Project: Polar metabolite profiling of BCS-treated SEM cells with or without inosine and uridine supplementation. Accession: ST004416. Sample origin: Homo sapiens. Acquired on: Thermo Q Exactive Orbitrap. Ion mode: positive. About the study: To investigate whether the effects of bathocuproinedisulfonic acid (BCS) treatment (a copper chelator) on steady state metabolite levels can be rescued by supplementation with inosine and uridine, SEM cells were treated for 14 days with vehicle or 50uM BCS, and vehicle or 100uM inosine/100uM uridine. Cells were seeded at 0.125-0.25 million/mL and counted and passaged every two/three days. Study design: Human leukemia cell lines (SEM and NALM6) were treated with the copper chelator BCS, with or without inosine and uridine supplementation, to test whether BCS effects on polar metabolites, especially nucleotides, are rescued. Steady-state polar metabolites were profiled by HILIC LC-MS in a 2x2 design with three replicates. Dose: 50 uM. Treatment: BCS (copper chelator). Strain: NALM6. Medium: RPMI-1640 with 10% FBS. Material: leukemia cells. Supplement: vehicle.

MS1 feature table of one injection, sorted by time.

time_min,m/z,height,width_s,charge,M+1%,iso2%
7.75,294.081,6.8e5,22,-,-,-
7.75,414.123,6.2e5,15,-,-,-
7.75,124.073,3.5e5,24,-,-,-
7.75,782.566,3.2e5,5,-,-,-
7.75,380.167,2.9e5,20,-,-,-
7.75,262.092,2.9e5,20,-,-,-
7.75,165.055,2.9e5,8,-,-,-
7.75,284.097,2.8e5,11,-,-,-
7.75,131.081,2.8e5,9,-,-,-
7.75,248.076,2.7e5,17,-,-,-
7.75,73.789,2.2e5,10,-,-,-
7.75,136.076,2.2e5,10,-,-,-
7.75,306.263,2.0e5,46,-,-,-
7.75,172.133,1.9e5,20,-,-,-
7.75,454.119,1.9e5,18,-,-,-
7.75,159.051,1.8e5,11,-,-,-
7.77,280.102,8.4e5,16,-,-,-
7.77,132.062,8.0e5,6,-,-,-
7.77,231.047,4.4e5,9,-,-,-
7.77,146.165,3.8e5,37,-,-,-
7.77,229.199,3.5e5,39,-,-,-
7.77,248.035,2.8e5,10,-,-,-
7.77,426.047,2.6e5,13,-,-,-
7.79,132.118,4.6e5,9,-,-,-
7.79,158.154,4.4e5,31,-,-,-
7.79,297.092,3.7e5,16,-,-,-
7.79,582.989,3.2e5,8,-,-,-
7.79,813.682,1.9e5,14,-,-,-
7.81,345.056,6.6e5,16,-,-,-
7.81,337.093,4.0e5,22,-,-,-
7.81,72.081,3.7e5,16,-,-,-
7.81,149.064,2.9e5,14,-,-,-
7.81,321.079,2.2e5,7,-,-,-
7.81,286.150,1.3e5,8,-,-,-
7.83,102.128,5.3e5,12,-,-,-
7.83,419.081,4.6e5,40,-,-,-
7.83,444.331,1.6e5,12,-,-,-
7.85,123.989,5.0e5,20,-,-,-
7.85,686.096,5.0e5,15,-,-,-
7.85,132.102,4.0e5,23,-,-,-
7.85,205.086,3.5e5,22,-,-,-
7.85,422.337,1.6e5,5,-,-,-
7.87,234.061,3.6e5,14,-,-,-
7.87,170.118,2.6e5,15,-,-,-
7.87,488.358,2.3e5,23,-,-,-
7.87,132.038,1.9e5,10,-,-,-
7.87,114.091,1.8e5,16,-,-,-
7.87,152.047,1.6e5,14,-,-,-
7.87,445.382,1.5e5,10,-,-,-
7.87,130.123,1.4e5,6,-,-,-
7.89,154.100,5.0e5,17,-,-,-
7.89,457.303,4.0e5,17,-,-,-
7.89,290.268,2.0e5,12,-,-,-
7.89,158.097,1.6e5,13,-,-,-
7.89,124.059,1.2e5,8,-,-,-
7.89,71.939,1.2e5,7,-,-,-
7.91,542.069,4.5e5,23,-,-,-
7.91,150.128,3.8e5,111,-,-,-
7.91,172.152,2.0e5,21,-,-,-
7.91,428.036,1.8e5,9,-,-,-
7.91,123.040,1.7e5,13,-,-,-
7.91,428.384,1.4e5,5,-,-,-
7.91,518.256,1.4e5,9,-,-,-
7.93,461.358,8.4e5,16,1,28,-
7.93,229.118,5.9e5,16,-,-,-
7.93,463.089,3.6e5,16,-,-,-
7.93,106.086,3.5e5,55,-,-,-
7.93,194.118,2.5e5,18,-,-,-
7.93,190.050,1.8e5,6,-,-,-
7.93,319.005,1.5e5,9,-,-,-
7.93,396.394,1.3e5,8,-,-,-
7.93,156.102,9.4e4,6,-,-,-
7.94,73.790,4.2e5,15,-,-,-
7.94,173.201,2.9e5,29,-,-,-
7.94,333.564,2.3e5,7,-,-,-
7.94,524.058,1.8e5,6,-,-,-
7.94,280.162,1.7e5,7,-,-,-
7.94,344.227,1.6e5,11,-,-,-
7.94,83.085,1.1e5,10,-,-,-
7.96,130.089,8.7e5,8,-,-,-
7.96,327.008,2.1e5,34,-,-,-
7.96,130.086,1.7e5,12,-,-,-
7.96,150.027,1.6e5,14,-,-,-
7.96,263.002,1.5e5,10,-,-,-
7.96,170.096,1.4e5,12,-,-,-
7.96,392.062,1.2e5,10,-,-,-
7.98,174.087,5.4e5,10,-,-,-
7.98,270.102,3.1e5,17,-,-,-
7.98,169.986,2.3e5,8,-,-,-
7.98,409.089,2.2e5,33,-,-,-
7.98,295.211,1.9e5,8,-,-,-
7.98,174.128,1.4e5,12,-,-,-
7.98,277.199,1.3e5,10,-,-,-
7.98,384.295,1.3e5,15,-,-,-
7.98,225.039,1.3e5,7,-,-,-
7.98,247.087,1.1e5,7,-,-,-
8.00,130.040,6.0e5,15,-,-,-
8.00,130.009,4.9e5,5,-,-,-
8.00,293.145,3.4e5,8,-,-,-
8.00,438.095,3.3e5,17,-,-,-
8.00,620.435,3.0e5,13,-,-,-
8.00,298.039,3.0e5,9,-,-,-
8.00,151.048,2.7e5,10,-,-,-
8.00,251.185,2.1e5,31,-,-,-
8.00,394.352,1.7e5,15,-,-,-
8.02,85.052,4.7e5,14,-,-,-
8.02,130.032,3.8e5,3,-,-,-
8.02,789.129,2.0e5,8,-,-,-
8.02,235.041,1.9e5,6,-,-,-
8.02,256.175,1.7e5,18,-,-,-
8.02,526.431,1.5e5,20,-,-,-
8.04,130.066,4.5e5,11,-,-,-
8.04,147.096,3.1e5,14,-,-,-
8.04,75.031,2.6e5,21,-,-,-
8.04,281.061,2.5e5,8,-,-,-
8.04,626.978,2.1e5,13,-,-,-
8.04,187.126,2.1e5,37,-,-,-
8.06,130.058,7.1e5,24,-,-,-
8.06,147.086,6.0e5,17,-,-,-
8.06,125.984,4.8e5,10,-,-,-
8.06,220.081,4.7e5,23,-,-,-
8.06,130.060,4.1e5,16,-,-,-
8.06,147.089,3.2e5,13,-,-,-
8.06,143.056,2.7e5,6,-,-,-
8.06,119.086,2.7e5,24,-,-,-
8.06,438.378,2.3e5,14,-,-,-
8.06,485.074,1.9e5,23,-,-,-
8.06,398.129,1.7e5,20,-,-,-
8.06,85.041,1.3e5,7,-,-,-
8.08,523.048,9.9e5,19,-,-,-
8.08,273.018,4.7e5,21,-,-,-
8.08,507.126,3.6e5,17,-,-,-
8.08,190.119,2.4e5,23,-,-,-
8.08,349.143,2.3e5,21,-,-,-
8.10,143.049,7.5e5,14,-,-,-
8.10,127.019,6.2e5,11,-,-,-
8.10,365.071,4.5e5,10,-,-,-
8.10,518.093,2.7e5,13,-,-,-
8.10,305.049,2.4e5,17,-,-,-
8.10,442.036,2.2e5,25,-,-,-
8.10,378.046,1.8e5,9,-,-,-
8.10,482.405,1.8e5,10,-,-,-
8.12,751.093,6.5e5,10,1,42,-
8.12,876.106,3.0e5,10,-,-,-
8.12,525.044,2.2e5,13,-,-,-
8.12,324.023,1.8e5,13,-,-,-
8.14,127.021,9.5e5,15,-,-,-
8.14,92.016,6.5e5,26,-,-,-
8.14,473.119,5.0e5,9,-,-,-
8.14,85.028,4.9e5,13,-,-,-
8.14,736.099,2.4e5,16,-,-,-
8.14,449.050,2.1e5,16,-,-,-
8.14,428.139,2.1e5,19,-,-,-
8.14,376.067,1.5e5,9,-,-,-
8.16,128.026,9.3e5,14,-,-,-
8.16,126.017,8.2e5,13,-,-,-
8.16,361.182,5.1e5,22,-,-,-
8.16,301.114,4.9e5,13,-,-,-
8.16,130.063,3.7e5,15,-,-,-
8.16,387.035,3.5e5,16,-,-,-
8.16,538.045,3.2e5,18,-,-,-
8.16,130.022,3.1e5,24,-,-,-
8.16,470.077,2.8e5,13,-,-,-
8.16,126.031,2.7e5,9,-,-,-
8.16,648.061,1.9e5,10,-,-,-
8.16,518.062,1.8e5,6,-,-,-
8.17,398.032,7.3e5,19,-,-,-
8.17,266.086,7.1e5,21,-,-,-
8.17,351.055,3.3e5,16,-,-,-
8.17,552.082,3.3e5,10,-,-,-
8.17,393.081,3.3e5,16,-,-,-
8.17,190.034,3.1e5,15,-,-,-
8.17,539.021,3.0e5,9,-,-,-
8.17,182.081,1.8e5,15,-,-,-
8.17,230.027,1.6e5,8,-,-,-
8.17,323.144,1.6e5,15,-,-,-
8.19,363.061,3.0e5,17,-,-,-
8.19,500.055,2.7e5,19,-,-,-
8.19,72.044,2.2e5,24,-,-,-
8.19,176.103,2.0e5,22,-,-,-
8.19,258.060,1.6e5,15,-,-,-
8.19,380.118,1.6e5,14,-,-,-
8.19,80.964,1.5e5,10,-,-,-
8.19,310.112,1.5e5,19,-,-,-
8.19,192.055,1.5e5,8,-,-,-
8.21,130.009,8.8e5,13,-,-,-
8.21,126.059,5.3e5,11,-,-,-
8.21,165.087,4.8e5,26,-,-,-
8.21,667.133,3.6e5,16,-,-,-
8.21,775.071,3.5e5,19,-,-,-
8.21,337.093,3.4e5,21,-,-,-
8.21,323.060,3.4e5,23,-,-,-
8.21,204.044,3.4e5,18,-,-,-
8.21,147.091,3.3e5,9,-,-,-
8.21,147.058,3.1e5,20,-,-,-
8.21,264.071,2.7e5,19,-,-,-
8.21,130.062,2.6e5,9,-,-,-
8.21,217.082,2.5e5,10,-,-,-
8.21,292.102,2.1e5,9,-,-,-
8.21,364.123,2.1e5,19,-,-,-
8.21,142.050,2.0e5,11,-,-,-
8.21,349.074,2.0e5,15,-,-,-
8.21,703.573,1.9e5,10,-,-,-
8.21,295.113,1.8e5,18,-,-,-
8.21,304.065,1.7e5,14,-,-,-
8.21,321.079,1.7e5,14,-,-,-
8.21,454.119,1.2e5,11,-,-,-
8.21,480.115,1.2e5,8,-,-,-
8.23,147.030,9.0e5,8,-,-,-
8.23,450.104,4.5e5,13,-,-,-
8.23,360.149,4.2e5,14,-,-,-
8.23,130.036,3.7e5,15,-,-,-
8.23,111.008,3.6e5,22,-,-,-
8.23,540.045,3.5e5,13,-,-,-
8.23,179.044,2.9e5,13,-,-,-
8.23,265.103,2.3e5,15,-,-,-
8.23,811.601,1.7e5,9,-,-,-
8.23,385.043,1.6e5,13,-,-,-
8.23,225.071,1.6e5,10,-,-,-
8.23,482.405,1.3e5,7,-,-,-
8.25,87.044,5.8e5,18,-,-,-
8.25,190.071,5.7e5,11,-,-,-
8.25,268.102,5.2e5,18,-,-,-
8.25,365.105,5.1e5,10,-,-,-
8.25,113.023,5.1e5,22,-,-,-
8.25,253.091,4.0e5,17,-,-,-
8.25,322.076,3.4e5,24,-,-,-
8.25,142.022,3.2e5,16,-,-,-
8.25,335.091,3.0e5,15,-,-,-
8.25,435.020,2.5e5,13,-,-,-
8.25,381.113,2.4e5,18,-,-,-
8.25,611.085,2.3e5,11,-,-,-
8.25,131.162,2.3e5,10,-,-,-
8.25,539.039,2.1e5,13,-,-,-
8.25,291.082,2.0e5,13,-,-,-
8.25,399.034,2.0e5,9,-,-,-
8.25,387.536,1.9e5,11,-,-,-
8.25,732.552,1.9e5,10,-,-,-
8.25,294.101,1.8e5,13,-,-,-
8.25,249.060,1.4e5,10,-,-,-
8.25,400.016,1.3e5,9,-,-,-
8.27,255.016,7.6e5,14,-,-,-
8.27,215.066,5.8e5,18,-,-,-
8.27,159.029,5.8e5,23,-,-,-
8.27,133.068,5.4e5,7,-,-,-
8.27,379.086,5.3e5,18,-,-,-
8.27,373.037,4.5e5,14,-,-,-
8.27,324.092,3.9e5,30,-,-,-
8.27,248.076,3.5e5,18,-,-,-
8.27,379.136,2.7e5,11,-,-,-
8.27,197.056,2.1e5,14,-,-,-
8.27,212.164,2.0e5,15,-,-,-
8.27,444.134,1.9e5,8,-,-,-
8.27,323.108,1.8e5,13,-,-,-
8.27,164.055,1.7e5,7,-,-,-
8.27,115.039,1.6e5,16,-,-,-
8.27,508.054,1.6e5,9,-,-,-
8.27,438.378,1.4e5,8,-,-,-
8.27,160.060,1.3e5,8,-,-,-
8.27,316.064,1.1e5,10,-,-,-
8.29,237.006,8.7e5,14,-,-,-
8.29,86.060,8.2e5,23,-,-,-
8.29,276.998,6.2e5,13,-,-,-
8.29,146.980,4.9e5,19,-,-,-
8.29,173.056,4.2e5,17,-,-,-
8.29,245.076,3.7e5,15,-,-,-
8.29,375.091,3.3e5,11,-,-,-
8.29,173.021,2.5e5,9,-,-,-
8.29,289.054,2.3e5,28,-,-,-
8.29,291.068,2.2e5,15,-,-,-
8.29,442.036,1.8e5,8,-,-,-
8.31,232.042,9.3e5,15,-,-,-
8.31,377.086,8.5e5,18,-,-,-
8.31,321.092,7.7e5,13,-,-,-
8.31,399.012,7.0e5,11,-,-,-
8.31,166.071,5.6e5,17,-,-,-
8.31,293.084,4.4e5,11,-,-,-
8.31,213.122,3.1e5,19,-,-,-
8.31,145.097,3.1e5,13,-,-,-
8.31,433.108,2.8e5,9,-,-,-
8.31,415.083,2.5e5,15,-,-,-
8.31,478.084,2.1e5,9,-,-,-
8.31,310.039,1.7e5,14,-,-,-
8.31,338.085,1.5e5,15,-,-,-
8.31,227.183,1.4e5,13,-,-,-
8.31,190.082,1.2e5,7,-,-,-
8.33,393.102,9.8e5,24,-,-,-
8.33,239.066,8.3e5,11,-,-,-
8.33,486.071,7.3e5,19,-,-,-
8.33,342.102,6.5e5,19,-,-,-
8.33,202.071,3.0e5,11,-,-,-
8.33,188.055,2.8e5,15,-,-,-
8.33,340.087,2.7e5,29,-,-,-
8.33,492.114,2.7e5,13,-,-,-
8.33,633.066,2.6e5,13,-,-,-
8.33,758.079,2.4e5,10,-,-,-
8.33,214.032,2.3e5,11,-,-,-
8.33,218.066,2.3e5,21,-,-,-
8.33,433.094,2.1e5,17,-,-,-
8.33,375.052,2.0e5,13,-,-,-
8.33,277.102,1.9e5,18,-,-,-
8.33,339.103,1.9e5,8,-,-,-
8.33,126.055,1.8e5,21,-,-,-
8.33,308.097,1.6e5,9,-,-,-
8.33,70.029,1.5e5,10,-,-,-
8.35,134.058,6.1e5,10,-,-,-
8.35,157.061,4.2e5,15,-,-,-
8.35,347.059,3.5e5,19,-,-,-
8.35,303.082,2.4e5,13,-,-,-
8.35,345.042,2.0e5,10,-,-,-
8.35,398.019,2.0e5,21,-,-,-
8.35,326.107,1.9e5,8,-,-,-
8.35,144.065,1.8e5,11,-,-,-
8.35,222.097,1.8e5,17,-,-,-
8.37,493.110,9.7e5,11,1,16,-
8.37,302.098,2.2e5,39,-,-,-
8.37,251.095,2.1e5,18,-,-,-
8.37,178.123,2.1e5,9,-,-,-
8.38,74.024,7.0e5,15,-,-,-
8.38,551.073,4.2e5,17,-,-,-
8.38,181.991,1.6e5,16,-,-,-
8.40,133.069,4.8e5,8,-,-,-
8.40,416.066,3.6e5,17,-,-,-
8.40,332.077,2.2e5,14,-,-,-
8.42,375.040,8.3e5,29,-,-,-
8.42,155.042,8.2e5,9,-,-,-
8.42,227.114,5.4e5,14,-,-,-
8.42,384.114,5.0e5,17,-,-,-
8.42,498.109,4.5e5,10,-,-,-
8.42,75.031,3.3e5,5,-,-,-
8.42,146.165,3.1e5,18,-,-,-
8.42,295.085,2.3e5,10,-,-,-
8.44,130.088,8.3e5,9,-,-,-
8.44,184.062,6.8e5,10,-,-,-
8.44,331.069,5.1e5,10,-,-,-
8.44,130.040,5.0e5,8,-,-,-
8.44,80.049,4.2e5,14,-,-,-
8.44,185.081,2.7e5,6,-,-,-
8.44,85.041,1.8e5,11,-,-,-
8.46,86.096,6.1e5,15,-,-,-
8.46,219.097,5.8e5,13,-,-,-
8.46,107.065,4.1e5,13,-,-,-
8.46,130.060,4.0e5,10,-,-,-
8.46,153.071,4.0e5,13,-,-,-
8.46,278.124,3.6e5,16,-,-,-
8.46,368.091,3.5e5,8,-,-,-
8.46,103.062,2.5e5,14,-,-,-
8.46,71.073,2.0e5,21,-,-,-
8.48,185.071,9.7e5,36,-,-,-
8.48,339.107,7.8e5,8,-,-,-
8.48,507.113,5.5e5,13,-,-,-
8.48,89.055,4.9e5,13,-,-,-
8.48,132.056,4.0e5,7,-,-,-
8.48,355.068,2.9e5,14,-,-,-
8.48,75.031,2.6e5,9,-,-,-
8.48,158.096,2.0e5,10,-,-,-
8.50,130.090,8.8e5,15,-,-,-
8.50,172.060,5.9e5,11,-,-,-
8.50,242.077,3.3e5,13,-,-,-
8.50,125.071,3.0e5,32,-,-,-
8.50,557.125,2.3e5,10,-,-,-
8.50,380.011,2.1e5,9,-,-,-
8.50,295.113,2.1e5,6,-,-,-
8.50,394.105,2.1e5,19,-,-,-
8.50,79.043,1.9e5,18,-,-,-
8.50,170.042,1.6e5,8,-,-,-
8.52,186.052,6.2e5,16,-,-,-
8.52,238.045,5.7e5,9,-,-,-
8.52,130.123,2.9e5,25,-,-,-
8.52,323.108,2.3e5,18,-,-,-
8.52,184.047,2.2e5,13,-,-,-
8.52,178.159,2.2e5,146,-,-,-
8.52,138.055,1.9e5,31,-,-,-
8.54,101.071,8.9e5,25,-,-,-
8.54,148.042,4.5e5,14,-,-,-
8.54,392.062,2.8e5,14,-,-,-
8.54,132.037,1.9e5,13,-,-,-
8.54,420.318,1.9e5,9,-,-,-
8.54,130.067,1.4e5,16,-,-,-
8.56,184.087,3.5e5,20,-,-,-
8.56,119.085,2.9e5,32,-,-,-
8.56,176.055,2.4e5,39,-,-,-
8.56,386.092,1.9e5,13,-,-,-
8.56,127.050,1.8e5,95,-,-,-
8.58,184.080,9.9e5,28,-,-,-
8.58,488.358,2.5e5,48,-,-,-
8.58,394.352,1.9e5,9,-,-,-
8.59,198.053,5.1e5,13,-,-,-
8.59,150.076,1.9e5,10,-,-,-
8.59,133.074,1.6e5,15,-,-,-
8.61,184.085,4.7e5,37,-,-,-
8.61,136.039,3.1e5,57,-,-,-
8.61,720.123,3.0e5,9,-,-,-
8.61,543.026,2.3e5,18,-,-,-
8.61,267.082,1.6e5,9,-,-,-
8.61,323.097,1.6e5,18,-,-,-
8.63,83.060,9.0e5,335,-,-,-
8.63,427.099,7.0e5,16,-,-,-
8.63,220.081,6.1e5,21,-,-,-
8.63,345.105,5.8e5,13,-,-,-
